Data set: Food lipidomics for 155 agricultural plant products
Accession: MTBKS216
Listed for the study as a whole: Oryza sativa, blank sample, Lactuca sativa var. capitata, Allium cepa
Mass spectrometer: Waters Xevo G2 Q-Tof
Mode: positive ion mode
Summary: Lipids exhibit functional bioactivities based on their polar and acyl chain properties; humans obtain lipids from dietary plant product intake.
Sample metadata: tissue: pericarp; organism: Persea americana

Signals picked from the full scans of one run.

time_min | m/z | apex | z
12.77 | 156.1161 | 4.7e2 | -
12.77 | 188.9632 | 8.8e2 | -
12.77 | 149.0202 | 5.1e2 | -
12.78 | 190.9581 | 1.5e3 | -
12.78 | 118.0871 | 1.3e3 | -
12.78 | 226.1803 | 4.8e2 | -
12.79 | 392.2789 | 9.0e2 | -
12.79 | 149.0243 | 5.8e2 | -
12.80 | 151.0982 | 4.6e2 | -
12.80 | 393.2865 | 4.4e2 | -
12.80 | 262.8829 | 7.1e2 | -
12.80 | 427.3884 | 4.8e2 | -
12.82 | 129.1030 | 1.5e3 | -
12.82 | 111.0884 | 6.9e2 | -
12.82 | 103.1088 | 5.0e2 | -
12.83 | 188.9580 | 1.9e3 | -
12.83 | 102.0913 | 5.2e2 | -
12.83 | 190.9553 | 1.8e3 | -
12.84 | 391.2777 | 1.8e3 | -
12.84 | 420.3227 | 6.8e2 | -
12.84 | 391.2861 | 1.9e3 | -
12.85 | 171.1418 | 6.9e2 | -
12.85 | 188.9593 | 1.3e3 | -
12.85 | 121.1188 | 5.3e2 | -
12.85 | 142.9388 | 1.3e3 | -
12.85 | 262.8864 | 4.9e2 | -
12.87 | 164.9198 | 4.7e2 | -
12.87 | 420.3135 | 4.8e2 | -
12.88 | 147.9319 | 1.9e3 | -
12.88 | 171.1500 | 6.6e2 | -
12.89 | 391.2800 | 1.1e3 | -
12.89 | 171.1557 | 5.4e2 | -
12.90 | 188.9588 | 1.6e3 | -
12.91 | 527.8559 | 4.6e2 | -
12.92 | 170.1330 | 8.5e2 | -
12.92 | 252.1988 | 4.3e2 | -
12.94 | 146.9843 | 6.7e2 | -
12.94 | 121.1251 | 6.5e2 | -
12.95 | 170.1296 | 1.6e3 | -
12.96 | 129.1034 | 9.2e2 | -
12.97 | 124.0763 | 4.6e2 | -
13.00 | 188.9495 | 5.8e2 | -
13.00 | 103.9562 | 6.4e2 | -
13.00 | 251.1837 | 6.6e2 | -
13.04 | 391.2805 | 6.4e2 | -
13.05 | 186.0444 | 4.4e2 | -
13.06 | 129.1018 | 8.1e2 | -
13.07 | 190.9582 | 1.7e3 | -
13.07 | 171.1483 | 9.2e2 | -
13.07 | 251.1875 | 4.8e2 | -
13.08 | 146.9812 | 7.1e2 | -
13.09 | 146.9717 | 6.8e2 | -
13.10 | 171.1495 | 6.9e2 | 1
13.10 | 228.1967 | 1.3e3 | -
13.13 | 171.1520 | 6.4e2 | -
13.14 | 170.1277 | 1.3e3 | -
13.14 | 186.0405 | 5.6e2 | -
13.20 | 186.0382 | 4.5e2 | -
13.21 | 147.9353 | 1.4e3 | -
13.22 | 182.1921 | 4.4e2 | -
13.23 | 139.0461 | 5.8e2 | -
13.24 | 188.9590 | 1.6e3 | -
13.26 | 125.9862 | 4.4e2 | -
13.26 | 145.9844 | 5.8e2 | -
13.27 | 118.0870 | 9.9e2 | -
13.28 | 170.1296 | 1.5e3 | -
13.28 | 129.1030 | 7.1e2 | -
13.30 | 171.1495 | 1.2e3 | -
13.31 | 103.9565 | 1.3e3 | -
13.32 | 145.9889 | 5.5e2 | -
13.35 | 185.1211 | 5.2e2 | -
13.35 | 105.9546 | 6.2e2 | -
13.36 | 226.1782 | 4.7e2 | -
13.37 | 145.9866 | 4.8e2 | -
13.38 | 111.0917 | 4.8e2 | -
13.39 | 182.1872 | 4.4e2 | -
13.43 | 309.2166 | 6.6e2 | -
13.45 | 171.1488 | 9.8e2 | -
13.46 | 105.9559 | 5.2e2 | -
13.47 | 171.1313 | 5.0e2 | -
13.48 | 188.9583 | 2.0e3 | -
13.48 | 195.1212 | 5.2e2 | -
13.53 | 149.9350 | 1.4e3 | -
13.53 | 391.2725 | 4.5e2 | -
13.55 | 190.9589 | 1.4e3 | -
13.55 | 228.1981 | 1.0e3 | -
13.56 | 105.9541 | 4.9e2 | -
13.56 | 129.1059 | 6.8e2 | -
13.57 | 129.1022 | 8.8e2 | -
13.58 | 114.0901 | 7.4e2 | -
13.59 | 171.1508 | 8.5e2 | -
13.61 | 190.9560 | 1.6e3 | -
13.61 | 228.1942 | 1.1e3 | -
13.62 | 149.9318 | 1.9e3 | -
13.63 | 145.9859 | 4.6e2 | -
13.63 | 105.9555 | 4.8e2 | -
13.64 | 111.0892 | 4.7e2 | -
13.66 | 190.9584 | 1.5e3 | -
13.67 | 391.2879 | 4.7e2 | -
13.67 | 163.1358 | 5.3e2 | -
13.67 | 155.1085 | 4.7e2 | -
13.68 | 142.9370 | 4.8e2 | -
13.69 | 228.1976 | 1.2e3 | -
13.71 | 228.1886 | 6.2e2 | -
13.74 | 129.0917 | 6.4e2 | -
13.74 | 171.1507 | 9.4e2 | -
13.75 | 170.1306 | 1.1e3 | -
13.75 | 105.9559 | 4.5e2 | -
13.78 | 114.0919 | 9.0e2 | -
13.79 | 188.9590 | 1.7e3 | -
13.79 | 251.1873 | 4.7e2 | -
13.79 | 198.1613 | 4.5e2 | -
13.82 | 170.1278 | 1.2e3 | -
13.83 | 142.9396 | 4.9e2 | -
13.84 | 114.0924 | 8.8e2 | -
13.85 | 195.1136 | 5.1e2 | -
13.85 | 147.9346 | 1.4e3 | -
13.88 | 105.9536 | 6.7e2 | -
13.89 | 171.1457 | 8.6e2 | -
13.89 | 129.1015 | 6.2e2 | -
13.89 | 171.1497 | 7.5e2 | 1
13.90 | 147.9258 | 1.6e3 | -
13.90 | 229.2012 | 6.0e2 | -
13.93 | 226.1744 | 4.7e2 | -
13.93 | 228.1962 | 1.8e3 | -
13.93 | 114.0873 | 5.8e2 | -
13.93 | 142.9396 | 4.4e2 | -
13.94 | 149.0234 | 5.0e2 | -
13.96 | 118.0873 | 1.1e3 | -
13.96 | 170.1255 | 1.2e3 | -
13.96 | 103.9541 | 6.3e2 | -
13.98 | 170.1294 | 1.2e3 | -
14.00 | 190.9591 | 1.4e3 | -
14.01 | 114.0950 | 7.2e2 | -
14.02 | 129.1029 | 7.7e2 | -
14.03 | 391.2781 | 4.8e2 | -
14.04 | 103.9578 | 4.9e2 | -
14.06 | 142.9395 | 4.7e2 | -
14.08 | 114.0898 | 8.5e2 | -
14.09 | 226.1832 | 5.5e2 | -
14.11 | 251.1874 | 4.7e2 | -
14.15 | 118.0848 | 6.7e2 | -
14.16 | 102.0898 | 5.6e2 | -
14.16 | 103.9566 | 4.6e2 | -
14.17 | 170.1303 | 1.3e3 | -
14.18 | 129.1017 | 7.3e2 | -
14.20 | 114.0925 | 9.9e2 | -
14.21 | 228.1974 | 1.5e3 | -
14.21 | 190.9583 | 1.4e3 | -
14.21 | 118.0850 | 8.6e2 | -
14.21 | 171.1521 | 7.5e2 | -
14.21 | 151.0972 | 5.3e2 | -
14.22 | 171.1050 | 4.3e2 | -
14.25 | 171.1490 | 9.5e2 | -
14.26 | 139.0452 | 5.3e2 | -
14.28 | 118.0867 | 8.7e2 | -
14.28 | 251.1808 | 5.3e2 | -
14.29 | 129.1009 | 6.7e2 | -
14.30 | 217.1079 | 6.5e2 | -
14.32 | 228.2033 | 8.0e2 | -
14.32 | 171.1436 | 7.5e2 | -
14.33 | 171.1528 | 8.3e2 | -
14.35 | 118.0849 | 4.8e2 | -
14.35 | 251.1808 | 5.2e2 | -
14.38 | 142.9398 | 4.5e2 | -
14.41 | 114.0878 | 6.4e2 | -
14.41 | 129.1027 | 5.4e2 | -
14.47 | 171.1521 | 6.7e2 | -
